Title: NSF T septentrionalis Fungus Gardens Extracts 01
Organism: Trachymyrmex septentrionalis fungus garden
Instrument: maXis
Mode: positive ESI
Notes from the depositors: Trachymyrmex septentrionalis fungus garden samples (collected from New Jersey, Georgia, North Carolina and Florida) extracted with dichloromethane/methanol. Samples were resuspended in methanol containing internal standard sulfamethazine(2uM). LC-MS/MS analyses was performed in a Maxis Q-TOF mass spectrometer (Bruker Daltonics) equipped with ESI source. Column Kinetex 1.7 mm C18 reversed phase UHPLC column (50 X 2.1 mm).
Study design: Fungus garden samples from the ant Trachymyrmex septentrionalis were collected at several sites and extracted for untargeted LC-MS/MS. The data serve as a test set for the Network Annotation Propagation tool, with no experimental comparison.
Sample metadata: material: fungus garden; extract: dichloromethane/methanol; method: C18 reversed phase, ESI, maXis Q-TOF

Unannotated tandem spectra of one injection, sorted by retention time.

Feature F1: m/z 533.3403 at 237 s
{"data": [[196.118, 213], [213.089, 1000], [235.122, 262], [278.173, 200], [283.173, 297], [306.157, 190], [312.200, 636], [315.126, 239], [326.210, 615], [339.098, 195], [358.970, 206], [415.068, 306], [481.265, 206], [490.279, 192]]}

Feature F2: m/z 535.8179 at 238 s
{"data": [[211.135, 213], [229.153, 436], [271.097, 217], [312.195, 1000], [326.216, 468], [328.176, 238], [372.685, 288], [381.122, 251], [390.116, 234], [394.952, 219], [408.053, 303], [479.240, 221], [525.301, 387], [533.255, 229]]}

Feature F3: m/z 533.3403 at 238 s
{"data": [[213.091, 761], [245.144, 262], [253.083, 358], [301.198, 246], [312.192, 1000], [326.179, 257], [326.206, 295], [365.144, 293], [383.049, 271], [393.216, 264], [399.150, 280], [424.470, 298], [494.233, 311], [531.308, 414]]}

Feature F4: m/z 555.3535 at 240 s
{"data": [[177.114, 885], [188.101, 902], [213.125, 596], [221.135, 584], [229.151, 732], [233.069, 710], [253.140, 765], [450.082, 678], [463.253, 552], [469.233, 661], [479.240, 983], [523.262, 743], [535.294, 1000], [555.356, 574]]}

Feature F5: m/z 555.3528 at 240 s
{"data": [[183.112, 616], [277.133, 683], [283.104, 726], [294.172, 616], [319.092, 598], [332.217, 695], [346.060, 622], [377.881, 884], [383.149, 640], [391.193, 1000], [392.923, 628], [397.171, 738], [403.126, 683], [417.206, 622]]}

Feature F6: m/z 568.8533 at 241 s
{"data": [[175.095, 662], [177.111, 1000], [241.193, 452], [261.137, 470], [265.160, 452], [282.197, 470], [301.153, 489], [304.047, 557], [327.125, 475], [327.203, 580], [370.966, 635], [440.105, 530], [515.124, 457], [567.293, 543]]}

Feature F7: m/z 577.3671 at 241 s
{"data": [[177.116, 508], [181.095, 492], [188.104, 464], [219.121, 460], [219.186, 392], [221.140, 1000], [268.135, 456], [283.171, 512], [375.179, 392], [437.230, 484], [473.799, 392], [559.305, 408], [575.235, 404], [575.320, 588]]}

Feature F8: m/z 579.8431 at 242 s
{"data": [[181.057, 625], [189.071, 572], [210.115, 601], [225.097, 566], [275.079, 532], [306.060, 543], [326.206, 1000], [327.215, 757], [392.014, 584], [482.111, 653], [483.191, 769], [517.229, 636], [525.290, 792], [541.203, 538]]}

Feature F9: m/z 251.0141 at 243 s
{"data": [[176.019, 25], [179.064, 35], [181.076, 119], [186.029, 27], [211.987, 22], [215.040, 35], [216.045, 992], [217.046, 169], [218.042, 245], [251.014, 1000]]}

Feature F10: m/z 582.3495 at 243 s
{"data": [[177.109, 561], [178.110, 472], [209.127, 538], [297.103, 538], [315.202, 524], [335.243, 538], [352.060, 547], [462.247, 505], [468.270, 788], [507.688, 519], [536.014, 481], [579.310, 1000], [580.309, 613], [580.365, 557]]}

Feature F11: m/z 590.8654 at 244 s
{"data": [[177.111, 899], [221.141, 732], [283.175, 613], [308.040, 601], [317.138, 1000], [360.121, 595], [411.065, 929], [435.145, 643], [437.115, 661], [458.560, 595], [500.590, 780], [533.219, 601], [567.302, 607], [589.250, 613]]}

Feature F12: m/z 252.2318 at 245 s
{"data": [[167.995, 112], [177.163, 196], [182.077, 229], [188.027, 166], [190.985, 215], [214.069, 171], [216.048, 1000], [217.049, 318], [218.044, 307], [218.104, 213], [219.138, 82], [229.044, 175], [235.120, 112], [252.231, 139]]}
